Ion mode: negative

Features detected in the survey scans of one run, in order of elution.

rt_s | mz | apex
1078 | 326.829 | 3.7e1
1078 | 117.938 | 2.9e1
1078 | 130.888 | 2.8e1
1078 | 636.667 | 2.3e1
1078 | 334.793 | 7.6e1
1078 | 408.780 | 7.2e1
1078 | 424.790 | 7.2e1
1078 | 759.568 | 6.2e1
1078 | 642.643 | 5.8e1
1078 | 379.789 | 5.7e1
1078 | 761.586 | 4.9e1
1078 | 435.724 | 4.8e1
1078 | 724.599 | 4.5e1
1078 | 771.563 | 4.1e1
1079 | 609.648 | 4.1e1
1079 | 948.445 | 1.8e1
1079 | 303.803 | 1.2e1
1079 | 599.701 | 4.4e1
1079 | 347.807 | 3.6e1
1079 | 305.858 | 3.1e1
1079 | 230.871 | 2.6e1
1079 | 553.701 | 1.9e1
1079 | 115.925 | 1.8e1
1080 | 638.647 | 4.7e1
1080 | 335.794 | 4.1e1
1080 | 829.553 | 2.2e1
1080 | 671.642 | 7.4e1
1080 | 683.638 | 5.6e1
1080 | 742.569 | 3.3e1
1080 | 689.614 | 2.7e1
1080 | 189.933 | 2.0e1
1080 | 651.636 | 1.9e1
1080 | 806.565 | 1.5e1
1081 | 525.718 | 7.2e1
1081 | 336.860 | 7.1e1
1081 | 363.791 | 3.3e1
1081 | 715.626 | 2.1e1
1081 | 700.623 | 2.1e1
1081 | 989.403 | 1.4e1
1081 | 408.785 | 6.0e1
1081 | 261.872 | 3.7e1
1081 | 422.787 | 3.2e1
1081 | 670.639 | 2.9e1
1081 | 264.873 | 2.5e1
1081 | 814.522 | 2.3e1
1081 | 100.957 | 2.3e1
1081 | 905.524 | 1.7e1
1081 | 317.790 | 1.3e1
1081 | 832.532 | 1.2e1
1082 | 496.711 | 5.2e1
1082 | 362.797 | 3.5e1
1082 | 728.602 | 3.1e1
1082 | 101.946 | 2.5e1
1082 | 303.866 | 2.5e1
1082 | 215.870 | 2.0e1
1082 | 558.696 | 1.8e1
1082 | 860.503 | 1.7e1
1082 | 638.657 | 4.8e1
1082 | 290.800 | 3.5e1
1082 | 718.648 | 3.1e1
1082 | 652.649 | 3.1e1
1082 | 436.732 | 2.8e1
1082 | 650.636 | 2.4e1
1082 | 278.852 | 2.3e1
1082 | 504.730 | 2.0e1
1082 | 191.932 | 1.9e1
1082 | 583.687 | 1.8e1
1082 | 425.783 | 1.6e1
1082 | 147.943 | 1.2e1
1083 | 759.582 | 4.1e1
1083 | 730.604 | 3.6e1
1083 | 683.645 | 3.0e1
1083 | 732.628 | 2.5e1
1083 | 669.649 | 3.4e1
1083 | 755.565 | 3.2e1
1083 | 670.660 | 2.6e1
1083 | 607.659 | 2.4e1
1083 | 827.511 | 2.2e1
1083 | 555.709 | 1.9e1
1083 | 762.581 | 1.8e1
1083 | 162.938 | 1.6e1
1084 | 687.626 | 3.8e1
1084 | 524.719 | 2.2e1
1084 | 146.888 | 2.0e1
1084 | 655.664 | 1.9e1
1084 | 118.945 | 1.6e1
1084 | 721.571 | 1.1e1
1084 | 129.941 | 1.0e1
1084 | 541.709 | 6.9e1
1084 | 640.638 | 2.7e1
1084 | 629.638 | 1.8e1
1084 | 478.729 | 1.8e1
1084 | 536.731 | 1.3e1
1084 | 818.545 | 1.2e1
1084 | 851.518 | 7.3e0
1085 | 523.720 | 2.5e1
1085 | 508.715 | 2.5e1
1085 | 347.802 | 2.2e1
1085 | 783.557 | 1.3e1
1085 | 380.793 | 2.5e1
1085 | 260.862 | 1.9e1
1085 | 330.793 | 1.1e1
1086 | 420.786 | 4.6e1
1086 | 130.893 | 2.2e1
1086 | 534.718 | 2.0e1
1086 | 100.950 | 1.8e1
1086 | 790.563 | 1.5e1
1086 | 636.652 | 1.5e1
1086 | 654.648 | 4.2e1
1086 | 521.721 | 3.1e1
1086 | 566.715 | 2.7e1
1086 | 741.563 | 1.3e1
1086 | 753.586 | 1.3e1
1086 | 495.720 | 1.3e1
1087 | 375.794 | 2.0e1
1087 | 369.751 | 1.3e1
1087 | 134.987 | 7.7e0
1087 | 556.707 | 1.3e1
1087 | 552.660 | 8.9e0
1088 | 152.896 | 2.3e1
1088 | 586.704 | 1.8e1
1088 | 395.788 | 1.7e1
1088 | 650.629 | 1.4e1
1088 | 486.674 | 7.1e0
1088 | 190.876 | 1.4e1
1088 | 274.859 | 1.3e1
1089 | 420.794 | 3.4e1
1089 | 605.651 | 2.4e1
1089 | 582.690 | 2.1e1
1089 | 788.558 | 1.9e1
1089 | 660.617 | 1.1e1
1089 | 562.693 | 9.1e0
1089 | 103.921 | 2.7e1
1089 | 105.938 | 1.8e1
1089 | 717.646 | 1.3e1
1090 | 640.630 | 1.9e1
1090 | 467.769 | 1.7e1
1090 | 100.955 | 1.5e1
1090 | 137.011 | 5.3e1
1090 | 174.880 | 4.9e1
1090 | 580.652 | 1.6e1
1090 | 189.936 | 1.4e1
1090 | 621.662 | 1.2e1
1091 | 101.946 | 2.3e1
1091 | 687.636 | 1.8e1
1091 | 369.764 | 1.5e1
1091 | 535.718 | 1.4e1
1091 | 484.787 | 9.1e0
1091 | 364.803 | 2.8e1
1091 | 703.631 | 1.5e1
1091 | 672.644 | 1.2e1
1092 | 215.865 | 1.9e1
1092 | 611.710 | 1.6e1
1092 | 638.649 | 1.4e1
1092 | 641.644 | 1.3e1
1092 | 423.784 | 1.0e1
1093 | 673.618 | 1.7e1
1093 | 524.706 | 1.4e1
1093 | 463.762 | 7.5e0
1094 | 152.900 | 3.5e1
1094 | 599.700 | 1.6e1
1094 | 498.800 | 1.2e1
1094 | 145.882 | 9.1e0
1094 | 118.946 | 8.9e0
1095 | 416.798 | 1.4e1
1095 | 705.614 | 8.1e0
1095 | 422.808 | 9.1e0
1095 | 156.897 | 9.1e0
1096 | 420.789 | 2.2e1
1096 | 541.716 | 2.1e1
1096 | 103.924 | 2.5e1
1096 | 162.892 | 1.4e1
1096 | 492.724 | 1.2e1
1096 | 130.894 | 1.2e1
1097 | 363.792 | 1.7e1
1097 | 683.645 | 9.1e0
1097 | 335.879 | 8.2e0
1097 | 335.776 | 7.3e0
1098 | 457.784 | 1.2e1
1098 | 469.783 | 2.4e1
1098 | 452.728 | 7.4e0
1099 | 156.899 | 1.2e1
1100 | 569.706 | 1.3e1
1100 | 554.720 | 1.1e1
1100 | 189.934 | 1.1e1
1100 | 219.882 | 1.0e1
1101 | 508.710 | 9.1e0
1101 | 218.874 | 2.9e1
1101 | 379.784 | 2.0e1
1101 | 134.990 | 1.3e1
1101 | 571.715 | 1.0e1
1102 | 103.922 | 2.1e1
1102 | 669.657 | 7.1e0
1102 | 100.956 | 7.1e0
1103 | 150.913 | 1.2e1
1103 | 455.808 | 7.4e0
1104 | 159.897 | 1.5e1
1104 | 525.715 | 1.4e1
1104 | 105.933 | 9.0e0
1104 | 671.638 | 9.0e0
1104 | 218.869 | 3.7e1
1104 | 377.786 | 1.2e1
1104 | 716.640 | 1.1e1
1104 | 422.779 | 9.1e0
1104 | 685.627 | 8.1e0
1105 | 145.879 | 7.1e0
1106 | 352.861 | 2.0e1
1107 | 146.941 | 4.9e1
1107 | 178.978 | 1.5e1
1107 | 128.931 | 9.1e0
1107 | 129.888 | 8.8e0
1108 | 420.786 | 1.3e1
1108 | 336.859 | 1.6e1
1108 | 129.883 | 1.2e1
1109 | 362.775 | 9.1e0
1109 | 118.994 | 8.9e0
1109 | 262.863 | 2.8e1
1110 | 180.903 | 1.0e1
1110 | 174.879 | 2.2e1
1110 | 183.018 | 2.1e1
1110 | 150.918 | 1.2e1
1110 | 159.893 | 1.0e1
1110 | 136.914 | 8.3e0
1111 | 263.868 | 3.8e1
1111 | 307.858 | 3.1e1
1111 | 206.971 | 2.0e1
1111 | 161.898 | 1.1e1
1111 | 480.731 | 1.0e1
1111 | 615.710 | 1.3e1
1111 | 178.983 | 9.1e0
1112 | 262.866 | 2.6e1
1112 | 152.900 | 2.1e1
1112 | 364.799 | 1.5e1
1112 | 190.878 | 8.1e0
1112 | 145.935 | 2.1e1
1113 | 105.938 | 9.1e0
1114 | 459.738 | 9.1e0
1115 | 173.873 | 3.9e1
1115 | 215.865 | 8.9e0
1115 | 129.881 | 8.5e0
1116 | 218.871 | 2.3e1
1116 | 420.794 | 1.4e1
1117 | 162.983 | 1.3e1
1117 | 118.995 | 8.1e0
1118 | 134.989 | 1.4e1
1118 | 156.897 | 1.1e1
1118 | 453.781 | 1.1e1
1119 | 146.944 | 3.4e1
1120 | 178.981 | 1.4e1
1121 | 217.867 | 2.3e1
1121 | 334.793 | 1.0e1
1121 | 117.936 | 1.0e1
1122 | 183.021 | 2.0e1
1122 | 178.978 | 1.1e1
1122 | 162.896 | 1.9e1
1123 | 103.922 | 1.6e1
1123 | 145.931 | 1.6e1
1123 | 129.882 | 7.1e0
1123 | 336.865 | 1.5e1
1124 | 174.883 | 1.6e1
1124 | 206.977 | 1.3e1
1125 | 173.873 | 2.9e1
1125 | 183.014 | 2.0e1
1125 | 217.864 | 2.7e1
1127 | 146.939 | 3.8e1
1127 | 105.938 | 9.1e0
1129 | 162.985 | 1.6e1
1129 | 469.787 | 1.0e1
1129 | 420.786 | 8.1e0
1130 | 152.896 | 1.5e1
1132 | 178.981 | 1.4e1
1132 | 164.901 | 8.1e0
1133 | 190.930 | 3.2e1
1133 | 174.882 | 1.3e1
1134 | 206.972 | 1.8e1
1134 | 262.860 | 1.6e1
1135 | 160.897 | 1.6e1
1136 | 217.866 | 1.8e1
1136 | 541.705 | 7.1e0
1136 | 162.898 | 1.8e1
1137 | 159.900 | 1.3e1
1137 | 173.877 | 2.1e1
1138 | 145.935 | 2.3e1
1138 | 263.868 | 1.7e1
1139 | 178.978 | 1.1e1
1139 | 160.895 | 1.5e1
1140 | 190.933 | 2.7e1
1140 | 206.976 | 2.3e1
1141 | 173.873 | 3.1e1
1141 | 420.790 | 1.1e1
1141 | 101.947 | 1.1e1
1141 | 262.859 | 2.3e1
1141 | 134.987 | 1.7e1
1141 | 307.859 | 1.4e1
1142 | 116.931 | 2.2e1
1142 | 117.936 | 7.8e0
1142 | 150.916 | 8.1e0
1143 | 146.942 | 2.5e1
1143 | 352.852 | 1.8e1
1144 | 118.995 | 1.1e1
1144 | 352.863 | 1.4e1
1145 | 160.897 | 1.2e1
1146 | 217.868 | 2.1e1
1147 | 162.984 | 1.9e1
1147 | 101.953 | 1.1e1
1147 | 118.990 | 9.1e0
1148 | 178.981 | 1.2e1
1148 | 173.871 | 2.3e1
1148 | 206.979 | 2.0e1
1149 | 262.865 | 2.3e1
1149 | 162.897 | 2.5e1
1149 | 352.857 | 1.4e1
1150 | 178.985 | 1.2e1
1151 | 146.939 | 2.7e1
1152 | 352.846 | 1.3e1
1152 | 118.995 | 1.1e1
1153 | 217.862 | 1.8e1
1153 | 263.868 | 1.7e1
1153 | 160.901 | 1.2e1
1157 | 159.895 | 1.5e1
1157 | 146.942 | 2.7e1
1158 | 145.930 | 1.4e1
1158 | 218.873 | 1.3e1
1159 | 307.868 | 9.1e0
1159 | 352.862 | 1.1e1
1160 | 183.018 | 2.0e1
1160 | 162.895 | 1.9e1
1160 | 173.878 | 2.6e1
1161 | 156.897 | 1.4e1
1162 | 174.880 | 1.2e1
1162 | 105.938 | 7.9e0
1162 | 152.898 | 1.3e1
1163 | 103.919 | 1.3e1
1163 | 116.930 | 1.8e1
1165 | 162.895 | 1.1e1
